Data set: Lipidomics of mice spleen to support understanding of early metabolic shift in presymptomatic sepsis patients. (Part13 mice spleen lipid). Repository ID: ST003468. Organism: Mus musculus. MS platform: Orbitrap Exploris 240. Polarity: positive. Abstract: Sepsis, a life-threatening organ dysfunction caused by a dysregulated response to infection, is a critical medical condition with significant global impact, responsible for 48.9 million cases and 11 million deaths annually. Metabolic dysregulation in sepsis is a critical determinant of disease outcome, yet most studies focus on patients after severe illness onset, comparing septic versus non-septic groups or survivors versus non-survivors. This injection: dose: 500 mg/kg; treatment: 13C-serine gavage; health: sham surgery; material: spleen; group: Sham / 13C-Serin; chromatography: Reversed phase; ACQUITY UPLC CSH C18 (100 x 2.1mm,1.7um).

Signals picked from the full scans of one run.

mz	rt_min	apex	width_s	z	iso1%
863.633	13.25	7.1e5	7	-	-
816.099	13.25	6.9e5	5	-	-
766.235	13.25	6.4e5	10	3	143
482.405	13.25	5.5e5	9	-	-
763.565	13.25	5.2e5	6	-	-
803.713	13.25	4.8e5	4	-	-
438.379	13.25	4.5e5	13	-	-
816.224	13.25	4.4e5	6	-	-
839.866	13.25	4.1e5	7	-	-
867.135	13.25	3.5e5	6	-	-
834.257	13.27	7.0e5	4	-	-
810.472	13.27	7.0e5	9	-	-
836.253	13.27	6.4e5	4	-	-
732.543	13.27	5.7e5	4	-	-
859.631	13.27	5.6e5	9	-	-
756.556	13.27	5.5e5	9	-	-
1337.867	13.27	5.0e5	3	-	-
841.742	13.27	4.8e5	3	-	-
764.782	13.27	3.6e5	4	-	-
799.669	13.28	2.1e6	5	1	49
780.591	13.28	1.8e6	5	1	55
796.585	13.28	9.3e5	9	1	78
754.889	13.28	7.7e5	3	-	-
775.910	13.28	6.0e5	8	-	-
916.088	13.28	5.6e5	4	-	-
797.838	13.28	5.4e5	7	-	-
823.357	13.28	5.4e5	9	-	-
785.079	13.28	4.9e5	4	-	-
797.713	13.28	4.7e5	4	-	-
812.722	13.28	4.6e5	5	-	-
696.650	13.28	4.5e5	7	-	-
759.781	13.28	4.4e5	5	-	-
774.072	13.28	3.9e5	4	-	-
1297.346	13.29	8.9e5	3	1	100
769.455	13.29	7.2e5	6	-	-
828.858	13.29	6.7e5	7	-	-
1296.344	13.29	6.3e5	4	-	-
780.683	13.29	5.8e5	4	-	-
814.224	13.29	5.7e5	7	-	-
843.622	13.29	5.6e5	10	-	-
792.335	13.29	5.5e5	7	-	-
780.797	13.29	5.5e5	5	-	-
796.211	13.29	5.3e5	5	-	-
804.968	13.29	5.1e5	3	-	-
824.983	13.29	4.7e5	5	-	-
1089.248	13.29	4.4e5	4	-	-
776.016	13.29	4.3e5	3	-	-
798.697	13.29	4.2e5	3	-	-
803.258	13.29	3.9e5	10	-	-
817.979	13.29	3.9e5	5	-	-
777.683	13.29	3.2e5	4	-	-
1140.340	13.29	3.2e5	3	-	-
773.654	13.30	1.6e6	5	1	48
813.685	13.30	1.5e6	5	1	63
823.605	13.30	9.1e5	8	1	54
785.580	13.30	8.3e5	10	-	-
822.602	13.30	8.0e5	7	-	-
821.604	13.30	7.3e5	9	-	-
818.101	13.30	6.2e5	4	-	-
793.584	13.30	5.9e5	10	-	-
823.229	13.30	5.8e5	6	-	-
865.259	13.30	5.6e5	5	-	-
836.115	13.30	5.4e5	8	-	-
805.341	13.30	5.1e5	4	-	-
779.128	13.30	4.9e5	5	3	124
856.129	13.30	4.7e5	7	-	-
787.136	13.30	4.6e5	8	-	-
843.744	13.30	4.6e5	4	-	-
826.858	13.30	4.5e5	9	-	-
830.490	13.30	4.3e5	8	-	-
771.012	13.30	4.3e5	5	-	-
797.030	13.30	3.9e5	6	-	-
770.901	13.30	3.9e5	6	-	-
1169.866	13.30	3.6e5	5	-	-
850.499	13.30	3.5e5	6	-	-
799.464	13.30	3.1e5	3	-	-
452.395	13.30	2.8e5	12	-	-
830.650	13.31	1.8e6	4	1	53
1061.255	13.31	8.8e5	8	-	-
806.601	13.31	8.5e5	11	-	-
788.694	13.31	7.7e5	6	-	-
892.661	13.31	7.2e5	8	-	-
814.099	13.31	6.6e5	7	-	-
837.866	13.31	6.5e5	5	-	-
879.647	13.31	6.4e5	5	-	-
782.354	13.31	6.1e5	3	-	-
839.493	13.31	6.0e5	5	-	-
806.852	13.31	5.8e5	3	-	-
766.120	13.31	5.8e5	5	-	-
1223.325	13.31	5.6e5	7	1	96
848.745	13.31	5.5e5	5	-	-
1154.855	13.31	5.0e5	6	-	-
767.787	13.31	4.5e5	5	-	-
837.740	13.31	4.5e5	6	-	-
761.343	13.31	4.4e5	5	-	-
792.084	13.31	4.3e5	5	-	-
817.723	13.31	4.2e5	7	-	-
992.739	13.31	4.0e5	11	-	-
819.725	13.31	4.0e5	5	-	-
787.248	13.31	3.7e5	7	-	-
